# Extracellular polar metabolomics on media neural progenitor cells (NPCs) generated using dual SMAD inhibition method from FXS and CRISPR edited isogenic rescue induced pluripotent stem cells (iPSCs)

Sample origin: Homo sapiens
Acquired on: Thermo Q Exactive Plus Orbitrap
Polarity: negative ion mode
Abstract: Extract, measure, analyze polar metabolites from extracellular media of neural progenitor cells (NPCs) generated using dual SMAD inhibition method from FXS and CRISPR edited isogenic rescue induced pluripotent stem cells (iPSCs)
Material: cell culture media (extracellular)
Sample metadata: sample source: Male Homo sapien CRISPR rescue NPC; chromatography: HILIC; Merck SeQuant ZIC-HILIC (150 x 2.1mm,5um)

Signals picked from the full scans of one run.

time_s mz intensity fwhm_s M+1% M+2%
533 91.029 6.8e5 13 - -
533 124.039 6.4e5 22 - -
533 154.011 3.3e5 16 - -
533 383.973 1.9e5 14 19 7
533 201.077 1.6e5 17 - -
533 200.093 1.2e5 19 - -
533 158.035 1.0e5 12 - -
533 135.066 8.7e4 12 - -
533 118.003 8.3e4 23 - -
533 180.033 7.9e4 7 - -
533 305.996 7.0e4 13 - -
533 152.071 5.9e4 12 - -
533 287.050 1.7e5 10 7 -
534 85.028 5.9e5 14 - -
534 157.013 4.2e5 20 - -
534 112.015 2.1e5 13 - -
534 135.030 1.6e5 16 - -
534 194.004 7.3e4 13 - -
534 167.057 6.9e4 24 - -
534 131.090 6.5e4 9 - -
534 272.884 6.3e4 46 - -
534 205.072 6.3e4 9 - -
536 89.042 1.0e5 19 - -
536 78.973 6.1e4 43 - -
536 461.951 5.8e4 17 25 -
537 114.027 1.2e5 37 - -
537 172.009 1.0e5 14 - -
537 132.036 8.9e4 9 - -
539 94.971 1.3e5 13 - -
539 474.147 9.7e4 17 - -
539 113.043 8.5e4 32 - -
539 110.043 8.4e4 7 - -
539 408.957 5.7e4 13 - -
540 150.041 8.6e4 66 - -
540 181.061 7.2e4 19 - -
540 181.050 7.1e4 6 - -
540 132.983 6.4e4 7 - -
542 190.017 5.6e5 33 - -
542 94.976 1.6e5 9 - -
542 135.030 1.4e5 6 - -
542 363.984 1.3e5 24 9 -
542 134.041 8.7e4 17 - -
542 158.071 8.0e4 14 - -
542 120.995 7.5e4 55 - -
542 156.056 7.1e4 9 - -
542 143.047 6.2e4 10 - -
543 94.983 1.3e5 7 - -
543 274.105 7.7e4 10 - -
543 260.024 7.4e4 13 - -
543 137.071 6.2e4 26 - -
543 441.961 6.1e4 39 22 -
545 130.086 7.5e5 9 - -
545 91.029 6.9e5 12 - -
545 210.931 4.0e5 70 - -
545 76.003 1.9e5 6 - -
545 94.003 1.5e5 6 - -
545 209.934 9.2e4 68 - -
545 187.097 6.5e4 14 - -
546 239.140 2.3e5 158 - -
546 288.909 2.0e5 59 - -
546 88.011 7.7e4 22 - -
546 156.066 7.6e4 20 - -
546 379.083 6.3e4 20 - -
547 152.071 6.2e4 16 - -
547 153.055 5.9e4 20 - -
549 172.964 8.7e4 16 - -
549 170.081 8.4e4 49 - -
549 158.126 5.9e4 20 - -
550 122.975 2.6e5 145 - -
550 157.013 2.6e5 17 - -
550 172.949 9.6e4 22 - -
552 93.033 5.4e5 60 - -
552 147.029 3.4e5 30 - -
552 94.003 1.9e5 7 - -
552 135.030 1.6e5 6 - -
552 153.030 8.4e4 50 - -
552 94.040 8.3e4 6 - -
552 150.055 7.3e4 78 - -
552 157.030 5.9e4 32 - -
552 126.019 5.9e4 22 - -
552 195.905 5.9e4 12 - -
553 296.038 2.1e5 25 - -
553 172.965 1.1e5 7 - -
553 364.889 8.7e4 56 - -
553 133.991 8.3e4 46 - -
553 134.052 6.2e4 9 - -
553 294.135 5.8e4 149 - -
556 148.051 6.8e5 12 - -
556 134.035 6.1e5 10 - -
556 130.040 5.1e5 32 - -
556 133.051 4.5e5 30 - -
556 147.067 4.2e5 10 - -
556 90.985 2.1e5 12 - -
556 164.046 2.0e5 6 - -
556 158.046 1.8e5 4 - -
556 135.030 1.7e5 7 - -
556 201.077 1.7e5 13 - -
556 116.024 1.7e5 12 - -
556 108.055 1.6e5 33 - -
556 134.071 1.4e5 6 - -
